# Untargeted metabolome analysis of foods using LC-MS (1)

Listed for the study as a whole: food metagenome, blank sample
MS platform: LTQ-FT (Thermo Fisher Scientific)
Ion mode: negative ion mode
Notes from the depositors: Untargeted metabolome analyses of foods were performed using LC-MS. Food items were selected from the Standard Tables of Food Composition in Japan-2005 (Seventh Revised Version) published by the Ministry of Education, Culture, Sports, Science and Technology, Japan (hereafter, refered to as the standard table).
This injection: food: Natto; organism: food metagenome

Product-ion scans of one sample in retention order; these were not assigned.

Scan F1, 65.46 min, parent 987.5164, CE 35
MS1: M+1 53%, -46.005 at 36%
967.6467:100 966.9692:100 874.9388:85

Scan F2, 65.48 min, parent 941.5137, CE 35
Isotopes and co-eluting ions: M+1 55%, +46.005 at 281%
923.4194:100 615.4169:59 525.5281:56 879.4987:50 733.5499:47 457.4268:39 597.3589:27 795.3622:23 751.5170:15 777.4911:10

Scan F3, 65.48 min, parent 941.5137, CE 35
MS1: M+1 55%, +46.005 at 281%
923.4797:100 924.5715:70 525.4603:58 615.4830:56 879.5474:45 880.6154:34 457.4064:32 733.4979:32 795.6379:29 526.4459:26

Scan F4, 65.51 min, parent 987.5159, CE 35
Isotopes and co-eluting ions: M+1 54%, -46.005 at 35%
608.4386:100

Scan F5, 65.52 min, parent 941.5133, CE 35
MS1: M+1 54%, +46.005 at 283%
924.4645:100 925.5251:57 880.4714:55 526.4547:41 616.4654:32 734.4556:29 881.5215:27 598.4496:23 525.5298:20 615.5491:20

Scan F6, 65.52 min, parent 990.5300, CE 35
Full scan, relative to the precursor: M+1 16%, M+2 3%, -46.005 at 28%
566.2822:100 281.7410:78 928.8519:64 568.4816:61 619.6436:58 724.3387:54 844.5093:34 416.3828:30

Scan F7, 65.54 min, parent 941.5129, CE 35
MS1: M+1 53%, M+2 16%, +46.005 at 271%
924.4825:100 880.4812:72 925.5368:42 616.4454:42 526.4882:39 734.5043:36 525.5607:23 881.5422:22 796.5486:22 458.4302:21

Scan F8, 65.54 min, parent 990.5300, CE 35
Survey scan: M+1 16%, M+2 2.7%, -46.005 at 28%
650.4927:100 878.2311:92 828.1853:59

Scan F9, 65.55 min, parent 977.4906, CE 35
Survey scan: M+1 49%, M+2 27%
941.6827:100 959.6365:63 704.3544:45 840.2071:26 553.3997:25

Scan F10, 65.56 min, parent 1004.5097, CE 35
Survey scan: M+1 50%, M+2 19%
875.3787:100

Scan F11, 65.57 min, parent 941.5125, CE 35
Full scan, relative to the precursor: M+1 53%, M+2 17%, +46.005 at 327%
924.4815:100 880.4741:64 925.4612:44 734.5689:38 526.4899:33 616.4542:33 881.5424:23 796.3954:22 525.4758:18 458.4294:14

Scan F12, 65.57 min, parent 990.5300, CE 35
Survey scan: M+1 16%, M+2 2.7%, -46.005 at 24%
355.1536:100 649.6650:38 724.4789:23 860.6738:22 878.5082:9

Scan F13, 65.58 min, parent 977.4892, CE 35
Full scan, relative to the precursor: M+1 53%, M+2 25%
941.6770:100 932.5187:41 565.6589:16 603.5401:14

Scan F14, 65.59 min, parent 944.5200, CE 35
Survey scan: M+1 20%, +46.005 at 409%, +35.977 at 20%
925.5429:100 926.5627:84 882.6015:51 881.6216:47 735.4875:44 617.5712:31 526.4803:30 527.5441:25 616.5637:20 736.5733:20

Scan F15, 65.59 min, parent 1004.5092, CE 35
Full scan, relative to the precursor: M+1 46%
532.3179:100 942.7412:30 455.3431:25

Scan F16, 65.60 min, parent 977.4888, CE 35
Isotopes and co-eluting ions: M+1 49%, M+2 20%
941.5023:100 959.5338:16 947.3980:8 717.5082:7

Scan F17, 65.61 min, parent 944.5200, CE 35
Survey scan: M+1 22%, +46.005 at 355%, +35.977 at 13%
925.5501:100 926.6418:98 882.4741:63 881.4260:61 617.4370:44 797.5989:38 526.5358:28 527.5910:27 735.5203:26 736.5636:24

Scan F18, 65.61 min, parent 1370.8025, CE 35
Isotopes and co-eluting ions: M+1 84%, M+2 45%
1308.6500:100 404.0006:14

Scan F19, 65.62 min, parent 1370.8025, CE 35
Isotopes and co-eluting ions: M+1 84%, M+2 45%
1101.0529:100 720.7963:95

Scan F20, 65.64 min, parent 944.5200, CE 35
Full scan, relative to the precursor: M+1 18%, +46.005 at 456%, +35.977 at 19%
926.4873:100 882.5565:41 925.5963:36 881.6688:35 736.5789:28 527.4609:24 735.5909:22 617.5446:22 618.5120:21 526.4547:19

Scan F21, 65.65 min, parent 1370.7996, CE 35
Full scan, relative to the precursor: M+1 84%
1353.5342:100 1119.8245:75 1171.4758:28

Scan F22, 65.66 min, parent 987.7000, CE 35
955.1503:100 943.5435:81 967.7415:72

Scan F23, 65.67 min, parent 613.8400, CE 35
569.0648:100 569.8909:55 482.4374:8

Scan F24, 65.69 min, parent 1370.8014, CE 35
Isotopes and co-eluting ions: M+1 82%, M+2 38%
717.6608:100

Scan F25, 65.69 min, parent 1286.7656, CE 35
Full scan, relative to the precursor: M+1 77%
941.5450:100 1227.1825:55 506.4381:28 644.2128:23

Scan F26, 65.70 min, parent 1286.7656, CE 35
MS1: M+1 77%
1131.7379:100 1143.4144:43

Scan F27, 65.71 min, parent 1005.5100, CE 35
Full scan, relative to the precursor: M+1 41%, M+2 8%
889.6962:100 890.3407:53

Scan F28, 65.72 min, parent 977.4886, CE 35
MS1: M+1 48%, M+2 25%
942.5617:100 940.9944:55 948.5666:41 941.7540:21 862.2885:21

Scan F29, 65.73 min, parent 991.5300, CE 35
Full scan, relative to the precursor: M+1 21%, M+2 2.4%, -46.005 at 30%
879.4634:100

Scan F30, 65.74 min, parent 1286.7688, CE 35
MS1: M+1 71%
1267.4236:100 1059.7466:51 1269.8333:40

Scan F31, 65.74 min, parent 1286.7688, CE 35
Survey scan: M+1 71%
1043.3875:100 863.6316:56

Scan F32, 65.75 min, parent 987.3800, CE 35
966.4797:100 943.8324:73 530.3783:47 790.7913:42 967.9619:30 425.3198:26 968.7751:25 507.3058:18 924.7056:18

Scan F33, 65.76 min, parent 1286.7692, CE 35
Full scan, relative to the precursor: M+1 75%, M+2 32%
1268.8633:100

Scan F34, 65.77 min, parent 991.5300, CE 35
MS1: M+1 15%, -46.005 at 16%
879.5829:100 725.6685:43 542.0319:42 649.8336:20

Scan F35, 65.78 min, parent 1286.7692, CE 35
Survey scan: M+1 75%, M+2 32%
1257.5518:100 1075.7509:37 1143.3123:29 353.2715:24

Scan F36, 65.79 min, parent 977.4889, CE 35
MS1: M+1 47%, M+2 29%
653.6842:100 753.3609:100 942.6993:75 833.4256:42 797.9302:37

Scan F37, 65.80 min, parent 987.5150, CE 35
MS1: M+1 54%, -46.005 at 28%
748.9576:100 959.8253:61

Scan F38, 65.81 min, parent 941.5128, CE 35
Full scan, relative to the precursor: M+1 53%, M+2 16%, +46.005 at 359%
923.5553:100 615.5861:52 879.5068:48 733.5743:44 525.5686:39 795.4792:20 457.5206:18 437.4764:11 597.5190:10 777.4589:7

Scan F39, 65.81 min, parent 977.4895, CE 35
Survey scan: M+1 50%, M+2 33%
959.9407:100 816.4105:46 749.4698:13 934.3748:12 893.2949:11

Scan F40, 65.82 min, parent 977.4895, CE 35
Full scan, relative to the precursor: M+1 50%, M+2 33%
561.5010:100 934.5261:79 479.6005:46 560.5635:30

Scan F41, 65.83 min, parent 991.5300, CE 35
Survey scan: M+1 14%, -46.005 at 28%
825.5890:100 505.3917:91 724.6402:34 879.4087:21 813.6034:13

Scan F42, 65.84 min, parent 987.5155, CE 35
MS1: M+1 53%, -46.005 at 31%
782.4861:100 956.8068:43 943.6250:37

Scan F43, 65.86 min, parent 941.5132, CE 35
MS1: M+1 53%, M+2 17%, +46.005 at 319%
923.5203:100 525.4424:63 879.5522:56 924.5279:56 615.4017:44 733.4540:43 880.6088:40 616.4225:35 457.2869:32 734.5670:28

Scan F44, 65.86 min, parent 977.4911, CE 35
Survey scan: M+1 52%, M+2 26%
937.5036:100 652.6899:97 833.3389:30 653.5400:30 680.2115:24 961.4317:24

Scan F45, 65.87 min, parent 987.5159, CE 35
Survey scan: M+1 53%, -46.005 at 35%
966.4487:100

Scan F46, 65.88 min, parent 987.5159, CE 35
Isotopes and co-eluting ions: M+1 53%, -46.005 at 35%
967.6262:100

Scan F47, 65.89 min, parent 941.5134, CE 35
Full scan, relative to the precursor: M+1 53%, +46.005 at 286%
923.5453:100 615.5100:66 879.5120:60 525.5300:56 733.4000:46 795.6194:25 457.4807:24 597.3954:18 437.4178:17 751.6229:13

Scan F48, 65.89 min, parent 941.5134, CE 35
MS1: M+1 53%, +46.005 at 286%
923.5156:100 879.5125:69 924.4844:62 733.5842:58 525.4828:54 615.5125:53 880.5807:39 457.4720:34 616.4271:33 795.4588:31

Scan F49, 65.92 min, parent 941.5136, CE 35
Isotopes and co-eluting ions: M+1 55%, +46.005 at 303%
923.4559:100 924.5270:63 879.5014:58 733.4583:52 525.4756:50 615.4882:50 880.4968:37 616.5381:30 734.5920:26 526.4510:25

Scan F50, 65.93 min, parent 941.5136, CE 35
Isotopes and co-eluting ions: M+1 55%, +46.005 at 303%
924.5214:100 925.5998:51 880.5862:51 734.5240:38 616.4539:37 526.4830:36 881.4978:19 458.4460:19 796.5449:17 525.5170:16

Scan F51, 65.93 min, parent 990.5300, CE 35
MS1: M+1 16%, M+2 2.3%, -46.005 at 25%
725.3851:100 878.3309:87 910.3846:84 620.6344:82 625.1392:75 566.4291:55 780.4252:52 724.6092:37 650.4263:27 460.4532:16

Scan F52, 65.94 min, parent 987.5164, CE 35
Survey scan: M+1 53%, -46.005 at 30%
354.8404:100 860.7306:59 468.5450:34 878.6395:15

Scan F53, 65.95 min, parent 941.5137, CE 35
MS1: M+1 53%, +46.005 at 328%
924.4984:100 880.4924:73 925.6077:62 616.4690:49 526.5455:48 734.5397:46 881.4966:36 735.5564:23 615.4705:23 598.4573:20

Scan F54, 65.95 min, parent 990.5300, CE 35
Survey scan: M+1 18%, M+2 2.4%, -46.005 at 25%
878.4763:100 725.2769:58 716.6425:39 592.5947:39 560.7240:34 973.8079:30 972.3850:28 928.4338:22 860.3080:22 678.2021:20

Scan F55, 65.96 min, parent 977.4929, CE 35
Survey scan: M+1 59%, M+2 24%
932.6258:100 732.6011:62 959.2195:59 906.3688:43 870.5944:39 731.5156:23 601.3871:20 817.4986:19 693.9628:17 655.5063:10

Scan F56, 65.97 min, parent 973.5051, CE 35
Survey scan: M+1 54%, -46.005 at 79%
910.4472:100 929.4991:75 835.7210:44 706.7387:38 853.6133:34 937.5549:30 948.5197:27 955.7734:22 858.4915:20 928.7643:18

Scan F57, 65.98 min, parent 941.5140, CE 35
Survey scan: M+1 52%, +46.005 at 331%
924.5383:100 880.5234:52 925.5743:50 616.5093:50 734.5223:46 526.5438:42 881.4893:33 796.5466:24 615.5217:21 458.5220:20

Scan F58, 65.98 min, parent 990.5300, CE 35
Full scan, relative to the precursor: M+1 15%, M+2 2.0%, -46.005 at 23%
968.1523:100 959.8295:93 946.3125:89 559.5837:84 742.7209:77 907.6826:72 902.5981:55 698.2194:54 784.3650:50 524.7112:47

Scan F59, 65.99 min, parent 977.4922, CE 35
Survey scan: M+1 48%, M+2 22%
959.6297:100 600.2263:75 731.5298:53 933.0612:46

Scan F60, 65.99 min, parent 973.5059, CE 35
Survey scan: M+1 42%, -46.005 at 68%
928.5103:100 929.5468:83 954.2534:73 581.4666:46 613.5215:45 951.0547:40 689.4594:38 841.1719:37 839.5008:37 651.3163:34

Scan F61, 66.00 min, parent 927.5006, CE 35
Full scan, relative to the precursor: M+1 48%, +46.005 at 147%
525.5480:100 909.5037:93 865.4518:74 597.4342:52 795.5383:32 615.4776:26 451.2257:22 733.5140:19 457.4844:16 437.3812:15

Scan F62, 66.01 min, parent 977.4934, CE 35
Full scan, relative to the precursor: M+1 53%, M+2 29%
958.7247:100 917.0535:97 931.5059:92 665.0858:71 438.4714:61 830.5931:57 526.4883:54 914.6227:40 767.4584:39 933.3550:37

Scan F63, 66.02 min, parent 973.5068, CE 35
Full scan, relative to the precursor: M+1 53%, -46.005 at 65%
581.5829:100 929.7126:72 928.6092:65 938.6978:37 858.1163:28 955.4131:20 450.8334:20 909.6994:19 538.7561:14 925.6463:11

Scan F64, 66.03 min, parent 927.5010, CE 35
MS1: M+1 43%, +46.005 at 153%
525.5028:100 909.4597:79 865.6120:50 597.4269:40 733.3839:19 795.5501:17 615.4402:12 457.5092:12 437.4734:11 451.1400:11

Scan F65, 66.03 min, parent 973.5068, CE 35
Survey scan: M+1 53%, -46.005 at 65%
956.5162:100 701.8713:90 582.3099:72 929.2797:56 825.6327:46 943.6328:42 468.5053:33 955.3348:28 843.4990:26 869.5584:26

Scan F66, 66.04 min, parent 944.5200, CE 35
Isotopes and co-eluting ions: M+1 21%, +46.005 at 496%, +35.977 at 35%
925.5000:100 926.4922:69 881.5337:56 882.5073:38 735.5631:35 616.5264:33 527.4726:31 617.4879:27 526.4786:27 525.5613:19

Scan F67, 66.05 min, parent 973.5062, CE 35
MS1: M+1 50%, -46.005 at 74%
929.5249:100 944.5381:77 943.7568:75 930.4682:73 957.4848:52 956.6932:49 845.3622:46 712.4127:44 934.5220:38 655.8137:38

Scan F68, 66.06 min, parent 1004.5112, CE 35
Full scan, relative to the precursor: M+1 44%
656.6013:100 682.1572:91 917.6177:82 916.3618:63 502.2396:46 615.4189:44 816.9725:27 986.4578:22 959.5446:16

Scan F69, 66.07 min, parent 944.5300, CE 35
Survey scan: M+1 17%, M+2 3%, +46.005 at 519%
925.4800:100 881.5849:53 926.5390:30 735.5015:27 617.5739:27 527.4859:26 616.4910:23 526.4598:20 797.5604:19 882.6142:18

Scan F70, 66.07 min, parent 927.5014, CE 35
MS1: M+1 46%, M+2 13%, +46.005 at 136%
525.4868:100 910.5088:86 909.4926:65 866.6138:51 865.4709:47 526.4227:46 597.3945:45 598.4433:29 795.4650:26 451.3572:22

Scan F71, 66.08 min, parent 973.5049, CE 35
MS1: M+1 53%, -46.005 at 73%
929.6288:100 943.6291:62 561.4680:40 956.5731:38 603.4012:37 930.5031:36 735.5101:33 869.7449:28 957.3076:27 798.5246:26

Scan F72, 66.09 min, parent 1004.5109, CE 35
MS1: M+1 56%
602.4917:100 973.6749:74 874.6893:66 960.6014:29 834.3612:29

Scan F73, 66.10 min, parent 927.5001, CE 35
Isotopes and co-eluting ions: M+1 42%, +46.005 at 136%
525.4748:100 909.4857:79 910.5084:60 866.5654:53 865.5536:48 597.3707:46 526.5087:45 598.2937:19 457.4468:16 451.2497:15

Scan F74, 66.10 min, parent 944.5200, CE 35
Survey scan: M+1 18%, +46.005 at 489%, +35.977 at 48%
925.5558:100 926.4798:59 881.5315:58 735.5212:44 617.5013:37 882.5367:34 526.5143:24 527.5597:23 616.4996:22 734.4863:20

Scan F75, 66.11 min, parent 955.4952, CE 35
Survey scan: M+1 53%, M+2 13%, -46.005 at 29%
893.5766:100 937.4056:71 523.4734:29 539.6182:27 613.4248:21 911.5729:20 497.2612:18 629.4713:17 471.3505:17 585.6281:14

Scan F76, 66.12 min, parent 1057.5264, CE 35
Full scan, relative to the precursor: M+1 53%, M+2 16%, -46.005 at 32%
941.5636:100 957.6753:67 1013.4393:58 1039.4395:52 1026.6165:49 969.6440:26 629.4934:25 877.7090:23 875.9994:23 993.9684:15

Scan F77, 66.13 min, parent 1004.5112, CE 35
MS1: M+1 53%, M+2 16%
889.6614:100 959.4596:99 974.0476:92 820.2390:75 960.6909:75 561.3761:69 982.0515:66 579.2249:62 576.4484:58 640.5021:49

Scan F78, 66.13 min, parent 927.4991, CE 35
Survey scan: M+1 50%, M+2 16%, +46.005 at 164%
525.4860:100 909.5056:98 865.5567:64 910.4462:61 597.3748:61 526.4837:52 866.5195:37 598.3996:34 451.2593:26 457.4287:25

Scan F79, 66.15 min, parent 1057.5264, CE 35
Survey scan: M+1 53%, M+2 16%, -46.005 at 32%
942.7891:100 1040.5693:64 958.7013:53 1014.3452:41 1011.8892:38 957.9604:37 941.8070:24 683.7255:22 959.3600:19 995.5404:19

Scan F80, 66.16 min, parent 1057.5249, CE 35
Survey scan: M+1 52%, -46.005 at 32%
957.8232:100 941.6185:92 1042.2909:48 1039.6729:38 1013.2981:31 924.6469:29 927.4728:28 967.5896:24 780.5804:20 1035.2083:19

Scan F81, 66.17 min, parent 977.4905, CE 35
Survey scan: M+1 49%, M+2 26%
942.6118:100 941.5362:19 934.2944:3

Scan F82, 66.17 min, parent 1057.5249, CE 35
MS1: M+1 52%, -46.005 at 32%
1040.7003:100 942.6150:97 1014.7427:52 1036.7091:28 981.7102:24 578.1205:14 958.5116:14 451.1927:13 839.7815:11 605.4412:11

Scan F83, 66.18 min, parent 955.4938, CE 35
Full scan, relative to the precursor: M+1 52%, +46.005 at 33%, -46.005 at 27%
893.5696:100 937.4789:92 523.5295:68 497.1486:38 595.3813:28 539.4775:26 911.4669:24 585.4425:22 793.4282:20 629.5181:19

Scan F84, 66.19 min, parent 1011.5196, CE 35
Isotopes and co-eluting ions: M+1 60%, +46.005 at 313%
993.4941:100 685.5075:99 803.5233:87 949.5409:85 965.5017:78 964.5139:51 527.4309:46 641.5198:44 595.4385:31 667.4143:22

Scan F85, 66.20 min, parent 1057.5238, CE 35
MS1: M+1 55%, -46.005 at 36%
941.4668:100 957.7241:32 1027.5635:13 1013.8735:12 963.3964:11 1035.2830:10 1039.5228:9 1038.0237:8 995.2141:6 599.2052:6

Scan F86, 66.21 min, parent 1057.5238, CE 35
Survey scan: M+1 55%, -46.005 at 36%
942.7101:100 958.7946:85 1027.7722:27 1040.3423:22 941.2731:14 474.2487:12 718.1750:11 634.3860:10 993.5760:10 738.6387:9

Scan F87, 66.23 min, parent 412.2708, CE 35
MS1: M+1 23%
368.2730:100 394.2795:2

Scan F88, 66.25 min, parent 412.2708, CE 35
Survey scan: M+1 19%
368.2713:100 394.3548:2

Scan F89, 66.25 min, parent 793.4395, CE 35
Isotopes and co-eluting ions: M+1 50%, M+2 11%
613.4524:100 455.5068:84 523.5536:27 551.4592:16 323.3775:10 423.4670:9 631.7460:8 748.9557:8 431.3794:7 775.4094:5

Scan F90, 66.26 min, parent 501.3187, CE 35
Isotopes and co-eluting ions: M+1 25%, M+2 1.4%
457.4465:100 439.3794:34 483.4372:20 395.4035:20 400.4709:15 427.4016:13 471.4220:12 370.3636:9 414.4101:6 409.4468:4

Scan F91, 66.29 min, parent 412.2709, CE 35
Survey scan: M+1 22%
368.2926:100 394.3586:2

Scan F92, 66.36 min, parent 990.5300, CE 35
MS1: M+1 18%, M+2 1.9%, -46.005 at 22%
972.5199:100 927.6443:73 959.7239:50 946.6569:35 772.1654:29 878.4032:27 759.1533:26 615.7761:25 631.6981:23 519.3448:23

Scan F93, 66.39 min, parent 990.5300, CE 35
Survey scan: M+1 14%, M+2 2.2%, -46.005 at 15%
959.5208:100 972.1389:83 741.0797:49 927.7533:36 634.6780:35 877.3065:31 946.5815:30 879.4713:26 945.7358:25 597.4557:19

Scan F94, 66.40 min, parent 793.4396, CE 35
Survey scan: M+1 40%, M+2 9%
613.5515:100 523.5150:25 631.4754:18 455.3865:16 435.4968:11 495.5313:11 775.3856:9 749.6553:6 551.6422:6 423.4380:6

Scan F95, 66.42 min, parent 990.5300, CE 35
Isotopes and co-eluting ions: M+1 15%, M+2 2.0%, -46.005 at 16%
927.6268:100 971.7184:95 972.5482:86 946.3724:70 945.4847:63 959.4575:49 967.7853:38 583.4984:30 960.7703:28 850.3901:25

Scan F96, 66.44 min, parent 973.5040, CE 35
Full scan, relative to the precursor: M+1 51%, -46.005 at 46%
929.6964:100 727.2957:56 955.3304:38 937.6818:26 954.6066:25 873.8985:23 928.8874:21 942.7460:20 780.4308:19 527.5584:19

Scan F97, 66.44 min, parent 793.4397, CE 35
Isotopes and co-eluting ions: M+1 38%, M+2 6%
613.4232:100 523.5236:38 455.5319:38 323.1858:29 631.5296:27 435.3793:17 775.3652:15 703.3654:11 763.4813:10 749.4316:10

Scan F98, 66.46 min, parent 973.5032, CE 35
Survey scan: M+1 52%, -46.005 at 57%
955.6946:100 727.4423:82 929.6272:38 942.9363:34 576.5616:33 950.9627:32 811.2920:29 897.6478:27 887.2188:26 954.8735:24

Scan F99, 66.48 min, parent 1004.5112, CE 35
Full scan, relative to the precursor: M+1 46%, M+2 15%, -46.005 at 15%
941.5104:100 973.6361:21 959.9185:20 960.6095:16 967.8254:15 974.6655:12 842.5378:10 648.5890:10 986.2673:9 754.2797:9

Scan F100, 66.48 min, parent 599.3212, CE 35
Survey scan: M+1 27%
283.2866:100 419.2827:40 315.0932:35 241.0734:28 581.4186:3 554.4681:2 555.4311:2 580.3081:2

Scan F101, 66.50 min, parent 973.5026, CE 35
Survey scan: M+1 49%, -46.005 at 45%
637.5363:100 914.3727:78 929.7022:73 811.7206:67 954.4322:64 615.1953:61 858.2926:54 821.5159:43 597.3476:40 602.6379:35

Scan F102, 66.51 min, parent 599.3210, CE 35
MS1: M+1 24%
283.3130:100 419.3754:39 241.0820:35 315.0983:31 581.3181:4 554.4457:4 568.5079:3 223.0311:2 580.4797:2 262.1753:2

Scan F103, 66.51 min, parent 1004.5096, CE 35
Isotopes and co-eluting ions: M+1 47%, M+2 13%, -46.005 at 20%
986.6702:100 960.5944:65 941.6969:34 966.4709:28 959.6820:25 737.6219:19 785.7007:16 721.3201:14 930.3955:14 917.5446:13

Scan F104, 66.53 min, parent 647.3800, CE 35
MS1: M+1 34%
471.4519:100 629.4526:78 451.4387:57 546.3406:29 617.4516:28 603.3646:28 503.4230:20 616.4316:16 513.4268:16 547.4470:12

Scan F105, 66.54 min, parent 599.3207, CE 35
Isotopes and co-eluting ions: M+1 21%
283.2989:100 419.3631:41 315.1550:32 241.0877:28 262.2381:4 581.3239:4 554.4079:3 261.1233:3 568.2971:3 555.3834:2

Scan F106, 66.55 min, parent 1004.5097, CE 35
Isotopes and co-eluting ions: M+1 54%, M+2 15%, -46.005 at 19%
986.4436:100 960.4832:56 776.4976:18 916.9177:17 881.7892:16 853.3197:15 955.3887:13 614.3071:12 958.1458:11 973.7784:10

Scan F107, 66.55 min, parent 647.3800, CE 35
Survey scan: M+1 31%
471.3900:100 629.4616:75 451.4434:53 587.3260:43 603.5345:37 503.4534:19 602.4002:18 628.7618:17 567.4683:16 513.3576:14

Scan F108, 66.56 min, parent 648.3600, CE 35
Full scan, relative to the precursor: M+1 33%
548.4290:100

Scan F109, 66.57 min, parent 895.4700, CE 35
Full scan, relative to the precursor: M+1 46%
715.4760:100 795.5746:48 457.3241:24 625.5673:19 777.5361:18 733.5046:12 557.4976:8 877.4318:7 751.5073:6 615.5038:5

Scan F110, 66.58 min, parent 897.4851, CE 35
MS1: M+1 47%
525.6044:100 879.5841:98 615.4263:94 716.3104:68 765.4880:51 597.3753:35 457.4869:34 703.3691:33 437.3703:29 717.4553:29

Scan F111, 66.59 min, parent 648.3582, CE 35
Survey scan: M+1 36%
548.3897:100

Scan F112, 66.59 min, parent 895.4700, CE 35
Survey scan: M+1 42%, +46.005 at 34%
715.5356:100 795.5884:42 777.6047:24 457.4232:15 850.3889:14 437.3961:14 733.5328:12 615.5031:10 625.4746:10 851.4323:8

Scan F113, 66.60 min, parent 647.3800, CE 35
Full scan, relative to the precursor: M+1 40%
629.4703:100 471.4561:99 603.6104:82 451.3952:63 503.4167:38 617.5737:25 469.3390:23 439.3022:21 602.9337:19 593.8991:19

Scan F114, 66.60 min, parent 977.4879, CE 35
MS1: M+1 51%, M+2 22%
833.4767:100 942.3701:48 934.8681:43 949.6487:32 817.3537:28 961.6738:28 933.1909:27 935.6695:27 904.9937:26 941.4638:22

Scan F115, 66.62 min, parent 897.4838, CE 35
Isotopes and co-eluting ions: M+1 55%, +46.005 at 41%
525.4495:100 615.5010:96 879.5844:91 457.5161:64 765.5584:52 703.5268:46 716.4951:43 437.3689:38 597.4893:29 747.5203:16

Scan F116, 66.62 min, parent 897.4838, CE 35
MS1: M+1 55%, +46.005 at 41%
615.4826:100 525.5263:92 879.4763:71 765.4928:58 457.4877:38 880.5308:35 597.3655:30 616.4122:29 526.5047:29 437.4094:26

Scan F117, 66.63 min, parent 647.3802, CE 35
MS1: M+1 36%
548.3889:100

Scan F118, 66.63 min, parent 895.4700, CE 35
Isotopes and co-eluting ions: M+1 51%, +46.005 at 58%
715.4962:100 795.4634:81 733.4991:47 457.4340:33 777.5119:22 751.5436:18 553.5523:16 437.3222:8 850.5023:8 425.4645:8
